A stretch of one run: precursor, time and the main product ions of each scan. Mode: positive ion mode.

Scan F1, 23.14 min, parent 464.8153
1) 91.0437:346
2) 104.0519:451
3) 105.0750:1000
4) 111.0403:621
5) 119.0791:471
6) 120.0428:719
7) 121.0970:359
8) 286.1412:582
9) 315.0890:431
10) 411.3496:373
11) 433.3183:458
12) 447.3101:503
13) 462.2971:523
14) 463.3004:765

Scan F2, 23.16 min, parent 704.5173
1) 133.0851:20
2) 309.1997:35
3) 344.2578:45
4) 397.2446:22
5) 441.2680:17
6) 455.3070:21
7) 467.3586:18
8) 547.3225:24
9) 555.4019:18
10) 570.3981:17
11) 687.4850:363
12) 688.4875:145
13) 689.4937:19
14) 704.5137:1000

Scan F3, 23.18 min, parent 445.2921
1) 443.2796:8
2) 445.2918:1000

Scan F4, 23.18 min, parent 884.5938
1) 121.0611:580
2) 134.0846:271
3) 277.2016:314
4) 278.2133:771
5) 334.1725:505
6) 390.0841:314
7) 418.1333:277
8) 419.2332:410
9) 445.3008:553
10) 454.3379:394
11) 842.2899:346
12) 853.5288:282
13) 869.5803:1000
14) 884.5905:303

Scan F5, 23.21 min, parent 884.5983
1) 119.0834:352
2) 121.0630:553
3) 279.2251:566
4) 314.1520:302
5) 334.1773:931
6) 418.1464:604
7) 419.2500:799
8) 445.2910:1000
9) 454.3667:472
10) 493.2122:761
11) 501.2912:302
12) 556.3741:308
13) 868.5791:579
14) 869.5498:849

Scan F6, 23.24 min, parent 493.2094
1) 91.0491:22
2) 105.0668:35
3) 107.0875:9
4) 117.0680:14
5) 119.0818:17
6) 275.1379:9
7) 278.0970:9
8) 334.1805:208
9) 335.1807:44
10) 356.1565:11
11) 374.1581:12
12) 490.3217:14
13) 491.3279:31
14) 493.2092:1000

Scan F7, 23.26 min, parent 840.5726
1) 117.0862:46
2) 121.0631:51
3) 133.0837:102
4) 277.2134:90
5) 278.2192:92
6) 299.1884:22
7) 334.1774:32
8) 493.2032:68
9) 494.2089:27
10) 547.2147:23
11) 823.5510:75
12) 824.5486:247
13) 825.5458:112
14) 840.5667:1000

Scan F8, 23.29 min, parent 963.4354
1) 334.1775:279
2) 335.1855:129
3) 403.2699:42
4) 410.4587:46
5) 423.3234:43
6) 445.2739:52
7) 471.2200:54
8) 493.2083:1000
9) 494.2130:720
10) 495.2162:206
11) 495.3224:95
12) 496.2694:58
13) 497.2804:39
14) 963.4318:44

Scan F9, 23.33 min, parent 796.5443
1) 121.0657:15
2) 133.0883:12
3) 277.2157:37
4) 278.2211:20
5) 321.2402:13
6) 322.2487:10
7) 353.2155:13
8) 403.2732:10
9) 667.3837:12
10) 779.5096:153
11) 780.5126:157
12) 781.5018:43
13) 782.5220:11
14) 796.5415:1000

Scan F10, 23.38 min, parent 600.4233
1) 102.0522:219
2) 132.1037:21
3) 245.1894:48
4) 328.2474:179
5) 329.2487:38
6) 338.2330:32
7) 356.2419:1000
8) 357.2459:205
9) 358.2478:21
10) 469.3268:186
11) 470.3293:65

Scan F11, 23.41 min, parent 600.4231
1) 102.0520:297
2) 132.1040:22
3) 245.1870:64
4) 328.2478:205
5) 329.2539:31
6) 338.2277:28
7) 356.2425:1000
8) 357.2462:247
9) 358.2516:38
10) 469.3247:211
11) 470.3284:52

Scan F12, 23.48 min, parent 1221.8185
1) 356.2411:134
2) 357.2545:27
3) 469.3247:41
4) 600.4196:233
5) 601.4282:94
6) 602.4186:32
7) 622.4044:1000
8) 623.4052:375
9) 624.4045:70
10) 1199.8242:23
11) 1200.8384:21
12) 1221.8097:63

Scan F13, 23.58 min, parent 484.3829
1) 105.0683:575
2) 133.0874:246
3) 273.2417:273
4) 283.1645:229
5) 309.1313:185
6) 310.1048:235
7) 321.1652:223
8) 327.2032:651
9) 429.3220:452
10) 430.3332:302
11) 447.2896:202
12) 467.3511:1000
13) 468.3507:619
14) 482.2898:528

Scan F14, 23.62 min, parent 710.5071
1) 115.0864:57
2) 277.2142:60
3) 321.2527:23
4) 341.2543:146
5) 342.2586:56
6) 370.2557:24
7) 483.3441:81
8) 484.3366:31
9) 596.4240:84
10) 597.4320:40
11) 691.4604:277
12) 692.4669:120
13) 693.4587:40
14) 708.4868:1000

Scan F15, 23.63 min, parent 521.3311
1) 103.0521:45
2) 105.0684:1000
3) 106.0695:87
4) 117.0823:41
5) 131.0840:39
6) 269.1526:33
7) 270.0768:81
8) 288.0883:70
9) 300.0882:35
10) 357.2069:39
11) 397.3165:42
12) 469.3252:37
13) 505.3456:34
14) 519.3902:73

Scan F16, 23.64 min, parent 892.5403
1) 133.0671:773
2) 270.0692:792
3) 271.0798:792
4) 309.1974:849
5) 347.9819:830
6) 387.2052:849
7) 481.2529:812
8) 622.3985:943
9) 623.4038:792
10) 640.3376:849
11) 709.4279:773
12) 811.4005:830
13) 875.5087:773
14) 877.5331:1000

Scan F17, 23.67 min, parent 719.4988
1) 102.0552:368
2) 121.0693:74
3) 328.2462:111
4) 338.2321:91
5) 356.2480:187
6) 364.2623:526
7) 365.2715:114
8) 380.2231:109
9) 469.3269:940
10) 469.4620:104
11) 470.3361:308
12) 582.4103:1000
13) 583.4104:306
14) 716.5245:73

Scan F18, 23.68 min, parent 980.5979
1) 103.0486:69
2) 105.0665:970
3) 106.0690:152
4) 133.0880:105
5) 295.1654:45
6) 373.2186:41
7) 600.4277:101
8) 622.3895:134
9) 644.3881:59
10) 859.5102:57
11) 860.5167:47
12) 963.5397:42
13) 964.5677:152
14) 980.5899:1000

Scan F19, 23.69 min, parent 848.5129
1) 105.0692:809
2) 106.0706:176
3) 121.0673:257
4) 288.7260:168
5) 299.2610:777
6) 327.1706:243
7) 374.2199:208
8) 435.3481:251
9) 461.2713:182
10) 831.5807:176
11) 832.4772:884
12) 833.4902:318
13) 834.5398:254
14) 848.5130:1000

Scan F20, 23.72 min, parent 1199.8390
1) 328.2489:51
2) 356.2426:301
3) 357.2444:70
4) 469.3228:71
5) 600.4213:1000
6) 601.4240:364
7) 602.4256:66
8) 622.4038:38
9) 1199.8263:25

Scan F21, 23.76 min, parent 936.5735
1) 105.0685:1000
2) 121.0616:340
3) 269.1454:148
4) 335.2555:134
5) 358.2910:139
6) 436.3911:145
7) 452.2851:134
8) 622.3891:435
9) 623.3781:159
10) 633.4824:212
11) 644.3771:178
12) 645.3678:214
13) 920.5403:356
14) 921.5625:501

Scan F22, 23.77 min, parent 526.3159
1) 105.0682:26
2) 109.0966:29
3) 119.0812:29
4) 120.0457:36
5) 121.0490:25
6) 335.2388:26
7) 353.2611:25
8) 472.2877:92
9) 490.2964:137
10) 491.3043:53
11) 508.3048:686
12) 509.3020:208
13) 524.3492:32
14) 526.3156:1000

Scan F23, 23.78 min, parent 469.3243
1) 105.0696:500
2) 132.0950:394
3) 275.1106:570
4) 291.0977:380
5) 304.1702:373
6) 322.1068:690
7) 332.1679:521
8) 437.2874:416
9) 450.2769:366
10) 452.2274:641
11) 452.3806:366
12) 467.2752:922
13) 467.4092:507
14) 469.3286:1000

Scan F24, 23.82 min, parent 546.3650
1) 103.0411:224
2) 274.0862:174
3) 277.2089:143
4) 285.1809:149
5) 315.1651:180
6) 355.2596:1000
7) 356.2651:470
8) 373.2730:153
9) 417.2080:662
10) 511.3325:205
11) 529.3254:254
12) 530.3055:265
13) 544.3786:318
14) 546.3571:817

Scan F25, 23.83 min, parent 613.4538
1) 102.0525:155
2) 342.2655:41
3) 356.2395:54
4) 370.2592:679
5) 371.2597:133
6) 372.2615:32
7) 469.3319:27
8) 483.3410:1000
9) 484.3432:342
10) 485.3487:63
11) 568.4481:20
12) 596.4275:182
13) 597.4326:64
14) 598.4362:21

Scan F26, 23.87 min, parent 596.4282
1) 102.0495:348
2) 275.0803:175
3) 309.2120:187
4) 328.2486:288
5) 331.2572:217
6) 343.1991:295
7) 353.0902:177
8) 356.2372:963
9) 370.2502:1000
10) 483.3389:608
11) 579.3793:177
12) 581.4284:988
13) 582.4248:300
14) 594.2565:253

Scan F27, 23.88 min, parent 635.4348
1) 266.1848:82
2) 267.1837:18
3) 351.2846:19
4) 398.3034:18
5) 459.3121:17
6) 485.3521:21
7) 486.3416:20
8) 597.4946:20
9) 598.4437:21
10) 614.5206:57
11) 615.5067:60
12) 616.5270:15
13) 632.5193:22
14) 635.4337:1000

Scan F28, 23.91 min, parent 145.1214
1) 112.0187:388
2) 113.0219:1000
3) 114.1430:165

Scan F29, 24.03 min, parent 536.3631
1) 95.0858:29
2) 105.0625:34
3) 109.0881:27
4) 278.2160:32
5) 287.1656:127
6) 291.1048:31
7) 307.7282:27
8) 404.2216:66
9) 472.3362:31
10) 501.3134:29
11) 516.3486:42
12) 517.2253:27
13) 534.3373:60
14) 536.3678:1000

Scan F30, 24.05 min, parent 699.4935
1) 102.0529:171
2) 328.2460:77
3) 329.2493:38
4) 344.2536:1000
5) 345.2527:225
6) 356.2422:395
7) 357.2539:37
8) 469.3262:967
9) 470.3297:328
10) 471.3321:70
11) 582.4062:526
12) 583.4125:218
13) 584.4177:62
14) 681.4734:84

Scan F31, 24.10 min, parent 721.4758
1) 267.1681:91
2) 345.2526:30
3) 366.2369:128
4) 367.2377:25
5) 378.2213:46
6) 396.2365:65
7) 438.2205:26
8) 471.3316:21
9) 509.3192:141
10) 510.3236:39
11) 584.4161:36
12) 622.4026:124
13) 623.4055:47
14) 721.4711:1000

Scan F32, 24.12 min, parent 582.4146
1) 102.0524:201
2) 107.0865:284
3) 270.0888:306
4) 307.2554:205
5) 356.2372:1000
6) 368.2416:281
7) 414.1941:216
8) 416.2019:187
9) 439.3449:245
10) 446.2424:245
11) 469.3206:205
12) 470.3405:266
13) 565.3262:205
14) 580.3996:212

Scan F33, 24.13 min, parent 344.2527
1) 95.0832:380
2) 98.9799:545
3) 105.0358:1000
4) 133.0769:438
5) 259.1490:364
6) 268.0934:347
7) 279.2258:289
8) 308.2282:504
9) 309.2455:289
10) 315.0642:306
11) 324.1967:405
12) 326.2870:496
13) 332.1008:397
14) 342.1197:413

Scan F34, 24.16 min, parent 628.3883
1) 105.0674:1000
2) 106.0809:248
3) 109.0875:153
4) 121.0605:169
5) 271.1506:162
6) 309.2704:181
7) 373.2217:183
8) 507.2978:764
9) 508.3096:138
10) 509.3152:153
11) 611.3493:621
12) 612.3723:516
13) 626.2746:160
14) 626.4547:150

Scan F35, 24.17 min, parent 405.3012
1) 105.0717:12
2) 262.1327:7
3) 269.2107:8
4) 270.0663:8
5) 288.0658:11
6) 333.1564:8
7) 339.2169:9
8) 384.0048:7
9) 386.9800:8
10) 388.2457:12
11) 389.2170:9
12) 398.1644:9
13) 403.2806:136
14) 405.2968:1000

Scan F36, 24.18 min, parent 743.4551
1) 102.0611:46
2) 289.1492:49
3) 354.1054:48
4) 371.0968:166
5) 372.0994:81
6) 388.2162:381
7) 389.2217:92
8) 398.1841:51
9) 405.2894:49
10) 499.2436:135
11) 560.2757:67
12) 582.4144:91
13) 741.5076:115
14) 743.4539:1000

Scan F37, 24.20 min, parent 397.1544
1) 98.9773:17
2) 105.0675:39
3) 128.0451:14
4) 147.0242:12
5) 247.0862:16
6) 275.0807:402
7) 276.0899:99
8) 293.0930:33
9) 299.1629:55
10) 329.2775:14
11) 352.3577:44
12) 353.3560:18
13) 365.3057:27
14) 397.1536:1000

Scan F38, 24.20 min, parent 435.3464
1) 105.0553:15
2) 117.0844:34
3) 120.0758:16
4) 301.2454:23
5) 318.1628:15
6) 341.2811:15
7) 342.1054:23
8) 378.1009:15
9) 395.2101:21
10) 401.2662:19
11) 402.2188:16
12) 415.3380:19
13) 419.2706:16
14) 435.3446:1000

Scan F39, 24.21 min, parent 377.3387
1) 105.0780:510
2) 107.0989:510
3) 120.0450:790
4) 120.0905:510
5) 131.1303:500
6) 258.1308:530
7) 302.0991:520
8) 343.2786:460
9) 344.2686:470
10) 358.1169:660
11) 359.2814:530
12) 360.1975:540
13) 375.2371:1000
14) 375.3673:630

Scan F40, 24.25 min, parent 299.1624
1) 91.0485:524
2) 105.0652:488
3) 106.0658:524
4) 107.0781:512
5) 111.0742:354
6) 132.0442:708
7) 134.1006:537
8) 163.0835:354
9) 260.2195:488
10) 272.1968:720
11) 274.0812:512
12) 280.1682:1000
13) 282.1455:988
14) 283.1763:305

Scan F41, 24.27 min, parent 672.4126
1) 103.0508:104
2) 105.0674:1000
3) 272.1648:88
4) 313.1832:69
5) 373.2115:234
6) 421.2337:65
7) 447.2601:154
8) 463.2747:85
9) 551.3224:822
10) 552.3300:272
11) 655.3831:704
12) 656.3917:278
13) 657.3863:147
14) 672.4100:656

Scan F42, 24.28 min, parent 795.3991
1) 259.0837:59
2) 260.0959:80
3) 275.0830:418
4) 276.0873:123
5) 277.0948:71
6) 278.1050:138
7) 279.1123:55
8) 293.0974:87
9) 299.1647:69
10) 397.1547:1000
11) 398.1575:503
12) 399.2509:279
13) 400.2444:49
14) 421.2326:42

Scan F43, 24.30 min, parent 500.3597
1) 104.1068:383
2) 105.0636:481
3) 278.0900:580
4) 306.1423:358
5) 313.1172:574
6) 319.2564:395
7) 339.1181:494
8) 368.2425:364
9) 415.1254:376
10) 468.1340:370
11) 480.2976:617
12) 482.2685:451
13) 497.2777:593
14) 498.3044:1000

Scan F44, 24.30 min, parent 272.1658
1) 103.0534:34
2) 104.0700:32
3) 107.0874:35
4) 115.0517:662
5) 116.0539:116
6) 128.0654:73
7) 134.0599:32
8) 140.0483:39
9) 154.0656:26
10) 157.0763:36
11) 254.1517:392
12) 255.1544:182
13) 270.1659:58
14) 272.1671:1000

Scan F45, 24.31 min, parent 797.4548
1) 259.0919:159
2) 260.0846:244
3) 268.1823:114
4) 269.0807:110
5) 278.1023:1000
6) 279.1023:539
7) 368.8447:148
8) 397.1399:161
9) 398.1607:108
10) 399.2304:372
11) 400.2514:226
12) 401.2694:112
13) 403.2750:205
14) 443.2508:207

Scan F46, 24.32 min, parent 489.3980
1) 107.0796:139
2) 131.0777:99
3) 132.0653:99
4) 137.0619:119
5) 146.0936:93
6) 147.0969:105
7) 350.2043:119
8) 353.2097:1000
9) 354.2291:156
10) 355.2024:96
11) 417.3606:101
12) 436.2751:95
13) 471.3276:217
14) 487.3363:249

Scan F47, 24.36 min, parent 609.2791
1) 109.0961:38
2) 274.0855:822
3) 275.0930:141
4) 279.1093:39
5) 336.1934:1000
6) 337.1983:356
7) 338.1963:70
8) 370.2584:72
9) 525.0450:39
10) 576.4020:80
11) 594.4027:75
12) 606.4316:38
13) 607.4182:107
14) 609.2742:313

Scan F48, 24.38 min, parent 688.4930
1) 95.0766:1000
2) 111.0368:521
3) 273.7321:643
4) 299.7675:464
5) 323.2561:564
6) 331.1751:479
7) 379.2669:479
8) 479.3440:507
9) 520.3116:521
10) 547.3318:685
11) 551.4996:614
12) 606.2322:557
13) 653.4847:507
14) 669.4725:500

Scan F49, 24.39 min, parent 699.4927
1) 102.0523:308
2) 328.2475:81
3) 344.2544:983
4) 345.2565:222
5) 356.2430:378
6) 357.2446:78
7) 469.3270:1000
8) 470.3288:289
9) 471.3389:40
10) 582.4113:565
11) 583.4133:236
12) 584.4196:41
13) 681.4783:51
14) 682.4816:32

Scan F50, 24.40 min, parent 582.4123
1) 105.0667:1000
2) 107.0881:103
3) 269.1569:137
4) 284.1941:375
5) 317.2228:131
6) 356.2431:724
7) 359.2064:709
8) 463.2679:780
9) 464.2726:380
10) 469.3281:241
11) 470.3246:131
12) 567.3278:452
13) 568.3343:140
14) 582.4076:242

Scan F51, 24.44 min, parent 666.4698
1) 109.1029:894
2) 265.1674:845
3) 292.0891:641
4) 307.2533:479
5) 311.1135:564
6) 353.2086:507
7) 388.2884:472
8) 485.3142:451
9) 515.4199:493
10) 593.6400:451
11) 647.4475:732
12) 648.4358:1000
13) 649.4681:570
14) 664.4740:965

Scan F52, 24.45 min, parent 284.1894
1) 101.0195:61
2) 103.0502:61
3) 105.0782:64
4) 129.0475:56
5) 141.0696:53
6) 162.1350:48
7) 163.1504:61
8) 167.0750:55
9) 254.1989:64
10) 265.2108:90
11) 266.1511:50
12) 268.1861:48
13) 282.1834:1000
14) 284.1904:106

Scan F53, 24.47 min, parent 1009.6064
1) 328.2043:777
2) 329.2042:150
3) 441.2858:567
4) 442.2800:142
5) 653.4431:494
6) 685.4431:878
7) 686.4528:160
8) 721.4724:222
9) 722.4779:189
10) 743.4529:1000
11) 744.4639:599
12) 745.4573:171
13) 881.5709:156
14) 1009.5956:164

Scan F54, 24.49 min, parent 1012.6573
1) 300.2222:73
2) 328.2080:1000
3) 329.2092:272
4) 441.2915:543
5) 442.2876:262
6) 554.3785:211
7) 572.3643:94
8) 653.4440:552
9) 654.4476:340
10) 685.4500:760
11) 686.4512:361
12) 881.5560:133
13) 882.5690:123
14) 1012.6558:235

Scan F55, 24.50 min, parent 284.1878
1) 91.0480:100
2) 93.0631:81
3) 103.0484:76
4) 123.1183:113
5) 138.1305:105
6) 168.0778:93
7) 265.2177:37
8) 269.1712:81
9) 276.8164:29
10) 281.9389:32
11) 282.1820:1000

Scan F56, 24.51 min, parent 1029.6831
1) 328.2077:879
2) 329.2094:190
3) 423.2715:73
4) 441.2888:1000
5) 442.2900:311
6) 554.3753:192
7) 653.4469:417
8) 654.4465:134
9) 685.4477:787
10) 686.4525:303
11) 881.5595:101
12) 1012.6553:845
13) 1013.6512:551
14) 1014.6552:194

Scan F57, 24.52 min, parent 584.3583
1) 105.0688:446
2) 284.1860:1000
3) 285.1875:164
4) 286.1946:62
5) 359.2046:185
6) 414.2995:90
7) 463.2724:508
8) 464.2587:106
9) 567.3503:69
10) 568.3761:99
11) 569.4413:151
12) 582.1793:416
13) 582.3800:112
14) 584.3636:97

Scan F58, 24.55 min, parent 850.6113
1) 95.0818:145
2) 300.2482:136
3) 305.1052:147
4) 311.0079:142
5) 311.1358:130
6) 369.1846:142
7) 383.1998:150
8) 435.2707:145
9) 467.2469:130
10) 542.2589:215
11) 569.3483:167
12) 834.6127:456
13) 835.5977:176
14) 850.6169:1000

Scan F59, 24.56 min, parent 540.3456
1) 91.0459:56
2) 103.0462:59
3) 105.0671:781
4) 315.1816:1000
5) 316.1823:225
6) 397.2320:82
7) 419.2439:706
8) 420.2397:240
9) 503.3147:69
10) 521.3055:60
11) 523.3046:124
12) 524.3328:117
13) 525.3561:59
14) 538.2601:79

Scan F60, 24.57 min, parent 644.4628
1) 109.0977:500
2) 125.0610:488
3) 133.0971:536
4) 283.1812:434
5) 335.1230:1000
6) 344.2136:693
7) 381.2650:470
8) 384.1650:398
9) 563.3379:392
10) 573.3802:819
11) 591.3723:645
12) 627.3339:657
13) 628.4263:452
14) 629.3734:512

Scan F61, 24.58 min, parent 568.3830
1) 110.1002:248
2) 284.1952:273
3) 286.1362:239
4) 289.1414:1000
5) 291.2311:479
6) 296.2934:273
7) 372.2432:282
8) 387.1220:256
9) 395.2104:325
10) 415.2790:282
11) 548.3307:235
12) 554.2975:239
13) 565.4686:427
14) 568.3895:402

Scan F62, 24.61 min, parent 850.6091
1) 117.0858:209
2) 133.0828:358
3) 288.2527:268
4) 357.0635:189
5) 418.2997:189
6) 428.3217:205
7) 445.3011:185
8) 458.2597:209
9) 465.3647:197
10) 479.2787:287
11) 833.5905:244
12) 834.5449:299
13) 835.5697:402
14) 850.6024:1000

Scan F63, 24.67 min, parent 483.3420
1) 91.0524:505
2) 95.0849:536
3) 101.0545:897
4) 135.1077:526
5) 324.1372:516
6) 346.1987:505
7) 369.3272:547
8) 370.2773:1000
9) 396.2943:701
10) 413.3399:629
11) 431.3568:804
12) 432.4516:588
13) 463.2688:618
14) 465.2084:567

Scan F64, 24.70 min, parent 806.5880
1) 287.2547:45
2) 292.0560:49
3) 324.3272:41
4) 347.2513:35
5) 397.2476:97
6) 398.2378:45
7) 399.2195:60
8) 427.3729:32
9) 590.5139:38
10) 619.5129:33
11) 789.5460:195
12) 790.5611:235
13) 791.5528:150
14) 806.5829:1000

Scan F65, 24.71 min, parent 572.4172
1) 154.0847:162
2) 274.0896:842
3) 289.1431:1000
4) 291.2071:249
5) 297.1923:179
6) 298.2089:162
7) 371.2341:183
8) 383.2289:259
9) 387.2633:167
10) 407.2983:268
11) 421.2365:158
12) 536.3452:226
13) 537.3241:200
14) 570.3196:303

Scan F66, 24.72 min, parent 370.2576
1) 91.0445:206
2) 105.0748:563
3) 135.1114:202
4) 161.0629:162
5) 324.3234:1000
6) 325.3179:184
7) 328.1988:152
8) 335.3119:209
9) 336.3023:155
10) 338.1006:209
11) 340.1383:152
12) 351.3022:170
13) 353.2701:256
14) 354.1889:256

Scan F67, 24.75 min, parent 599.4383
1) 154.0817:89
2) 273.1526:61
3) 343.1985:210
4) 344.1953:61
5) 361.2066:215
6) 383.3226:174
7) 384.3122:161
8) 571.4377:292
9) 572.4397:110
10) 581.4294:839
11) 581.6300:46
12) 582.4294:371
13) 583.4313:49
14) 599.4374:1000

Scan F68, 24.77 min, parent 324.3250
1) 108.0781:164
2) 109.0965:158
3) 115.0494:144
4) 119.0781:151
5) 131.0682:134
6) 143.0672:262
7) 254.3206:144
8) 289.2155:225
9) 304.1194:117
10) 306.1485:708
11) 307.2161:383
12) 322.0912:232
13) 322.2129:128
14) 324.3269:1000

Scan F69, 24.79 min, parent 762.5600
1) 133.0872:26
2) 287.2582:21
3) 353.2024:33
4) 373.1762:20
5) 375.3241:14
6) 412.3207:19
7) 413.3315:17
8) 473.2415:17
9) 582.4229:18
10) 745.5295:205
11) 746.5295:101
12) 747.5375:36
13) 760.5400:25
14) 762.5527:1000

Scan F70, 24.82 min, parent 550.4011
1) 97.0640:400
2) 101.0507:369
3) 109.0584:462
4) 117.0885:1000
5) 122.1004:363
6) 127.0490:369
7) 254.1692:369
8) 274.1262:419
9) 322.2184:450
10) 349.2587:375
11) 393.3116:550
12) 461.3039:363
13) 465.3419:563
14) 548.3720:456

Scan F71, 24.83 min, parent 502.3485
1) 91.0472:676
2) 103.0527:559
3) 105.0648:559
4) 107.0499:614
5) 121.0679:483
6) 290.2273:407
7) 291.2316:1000
8) 335.2601:503
9) 353.2037:642
10) 357.1426:414
11) 407.3310:386
12) 466.3850:517
13) 487.3727:483
14) 500.3530:503

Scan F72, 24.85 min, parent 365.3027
1) 91.0510:51
2) 93.0630:45
3) 95.0820:61
4) 105.0648:66
5) 109.0549:48
6) 264.1207:43
7) 292.1462:47
8) 301.2657:67
9) 307.2635:44
10) 316.1780:41
11) 334.1775:1000
12) 335.1791:173
13) 363.1183:42
14) 365.2981:163

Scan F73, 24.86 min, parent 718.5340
1) 102.0516:30
2) 287.2634:33
3) 292.0923:31
4) 301.1422:87
5) 344.2506:61
6) 449.3743:33
7) 469.3172:33
8) 580.3801:33
9) 582.4024:75
10) 701.5032:370
11) 702.5029:88
12) 703.5034:42
13) 716.5281:28
14) 718.5286:1000

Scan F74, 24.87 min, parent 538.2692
1) 255.0935:103
2) 256.0977:171
3) 257.0977:45
4) 283.0865:143
5) 284.0905:154
6) 288.0895:172
7) 289.1030:30
8) 301.1300:28
9) 302.1074:355
10) 303.1077:40
11) 401.2209:1000
12) 402.2283:167
13) 403.2343:53
14) 536.4322:46

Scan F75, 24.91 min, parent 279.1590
1) 93.0301:24
2) 111.0453:25
3) 121.0291:527
4) 122.0326:52
5) 149.0239:1000
6) 150.0271:103

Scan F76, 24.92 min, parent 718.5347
1) 287.2509:45
2) 301.1337:120
3) 309.1902:33
4) 311.1190:41
5) 344.2561:94
6) 437.1282:31
7) 458.2451:32
8) 467.3212:33
9) 469.3291:31
10) 583.4140:46
11) 701.5002:273
12) 702.5062:133
13) 716.4623:30
14) 718.5300:1000

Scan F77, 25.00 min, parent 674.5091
1) 133.0809:39
2) 287.2552:26
3) 296.2039:40
4) 353.2149:31
5) 428.2935:29
6) 503.2962:74
7) 504.3210:27
8) 525.3753:22
9) 654.4784:35
10) 657.4794:417
11) 658.4760:207
12) 659.4985:42
13) 661.4510:34
14) 674.5023:1000

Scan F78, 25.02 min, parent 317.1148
1) 107.0727:402
2) 119.0378:630
3) 136.1208:380
4) 159.0682:511
5) 183.1003:413
6) 268.1885:402
7) 283.2757:435
8) 284.1000:565
9) 298.1871:391
10) 301.2252:1000
11) 302.1461:402
12) 315.1695:391
13) 315.2990:413
14) 317.1145:554

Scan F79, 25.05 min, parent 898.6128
1) 91.0472:554
2) 121.0586:569
3) 270.1187:554
4) 311.1333:662
5) 317.2090:584
6) 322.1297:754
7) 327.1858:615
8) 335.2361:723
9) 536.2994:569
10) 571.3741:677
11) 575.3552:569
12) 625.8053:615
13) 882.6050:984
14) 884.5688:1000

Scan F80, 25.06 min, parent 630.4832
1) 133.0855:57
2) 287.2585:116
3) 309.1904:67
4) 353.2320:67
5) 370.2579:61
6) 371.2490:39
7) 397.2427:40
8) 415.2479:108
9) 459.2936:99
10) 613.4487:782
11) 614.4561:235
12) 615.4370:69
13) 617.4289:43
14) 630.4772:1000

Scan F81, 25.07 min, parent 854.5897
1) 107.0428:208
2) 121.0630:362
3) 274.9507:244
4) 292.2316:317
5) 296.1865:353
6) 307.1673:253
7) 311.1341:213
8) 327.1851:244
9) 387.1582:217
10) 406.2890:394
11) 441.2239:235
12) 838.5662:692
13) 839.5535:842
14) 854.5786:1000

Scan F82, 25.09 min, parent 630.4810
1) 133.0880:31
2) 287.2594:81
3) 327.2057:41
4) 370.2554:40
5) 371.2535:34
6) 441.2831:32
7) 459.2824:124
8) 460.2878:33
9) 481.3592:50
10) 525.4022:43
11) 613.4502:674
12) 614.4518:246
13) 615.4655:54
14) 630.4790:1000

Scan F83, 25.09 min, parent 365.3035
1) 91.0555:556
2) 95.0810:1000
3) 105.0674:873
4) 107.0813:824
5) 109.0631:965
6) 133.0983:423
7) 139.1065:465
8) 272.2524:416
9) 307.2524:620
10) 329.2782:605
11) 334.1686:444
12) 347.2867:726
13) 363.2529:584
14) 365.3031:901

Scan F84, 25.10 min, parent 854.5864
1) 121.0603:402
2) 142.0637:218
3) 201.1685:226
4) 243.0887:222
5) 277.0962:222
6) 278.2050:213
7) 289.1292:305
8) 291.2225:406
9) 336.2662:335
10) 353.2153:218
11) 405.2987:213
12) 407.2899:234
13) 838.5507:1000
14) 839.5396:473

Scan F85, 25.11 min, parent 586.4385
1) 284.1889:714
2) 285.1891:236
3) 287.2578:84
4) 289.1436:1000
5) 290.1357:133
6) 296.1969:174
7) 311.1292:280
8) 330.1697:105
9) 371.2319:152
10) 415.2579:318
11) 569.4393:711
12) 570.4408:328
13) 584.4727:111
14) 586.4434:372

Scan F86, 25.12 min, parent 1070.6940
1) 356.2367:257
2) 370.2605:1000
3) 457.2611:236
4) 469.3199:243
5) 483.3380:773
6) 596.4168:202
7) 695.4938:272
8) 701.4404:502
9) 702.4377:188
10) 1052.6901:321
11) 1053.6827:248
12) 1056.6653:291
13) 1057.6669:187
14) 1070.6864:683

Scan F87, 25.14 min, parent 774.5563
1) 101.0560:911
2) 306.9049:64
3) 339.2961:97
4) 344.2642:81
5) 365.3218:69
6) 435.3306:66
7) 603.5328:565
8) 604.5294:216
9) 605.5244:122
10) 757.5093:147
11) 758.3021:74
12) 758.5231:151
13) 759.5223:101
14) 774.5544:1000

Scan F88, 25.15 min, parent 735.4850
1) 267.1624:53
2) 360.2711:56
3) 366.3022:60
4) 378.2220:63
5) 380.2487:114
6) 393.2948:163
7) 396.2358:109
8) 509.3217:171
9) 510.3264:53
10) 622.4031:127
11) 623.4120:109
12) 732.5212:69
13) 733.4881:102
14) 735.4897:1000

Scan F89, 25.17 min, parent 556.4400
1) 95.0794:119
2) 133.0814:152
3) 279.1902:545
4) 301.1410:135
5) 301.2721:114
6) 327.2111:142
7) 340.3154:192
8) 371.2215:539
9) 536.3270:411
10) 537.3419:186
11) 539.4125:1000
12) 540.4131:292
13) 554.4429:508
14) 556.4318:592

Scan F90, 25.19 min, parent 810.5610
1) 291.2324:63
2) 292.2383:44
3) 317.0834:24
4) 321.0759:20
5) 329.1583:20
6) 335.2625:19
7) 365.2964:34
8) 419.4055:20
9) 663.1477:23
10) 793.5232:224
11) 794.5313:342
12) 794.8374:20
13) 795.5346:99
14) 810.5553:1000

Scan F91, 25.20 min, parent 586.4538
1) 105.0674:60
2) 283.1798:76
3) 284.1912:180
4) 287.2527:121
5) 289.1412:409
6) 330.1692:86
7) 371.2259:60
8) 415.2483:240
9) 416.2557:81
10) 569.4266:1000
11) 570.4313:367
12) 571.4308:63
13) 584.4936:305
14) 586.4504:644

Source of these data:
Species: Streptomyces
MS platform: micrOTOF-Q II
This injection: extract: ethyl acetate; material: bacterial culture extract; setting: deep sea; method: C18 reverse phase, ESI positive, micrOTOF-Q II; insecticidal activity class: C; medium: A1 liquid medium
Dataset: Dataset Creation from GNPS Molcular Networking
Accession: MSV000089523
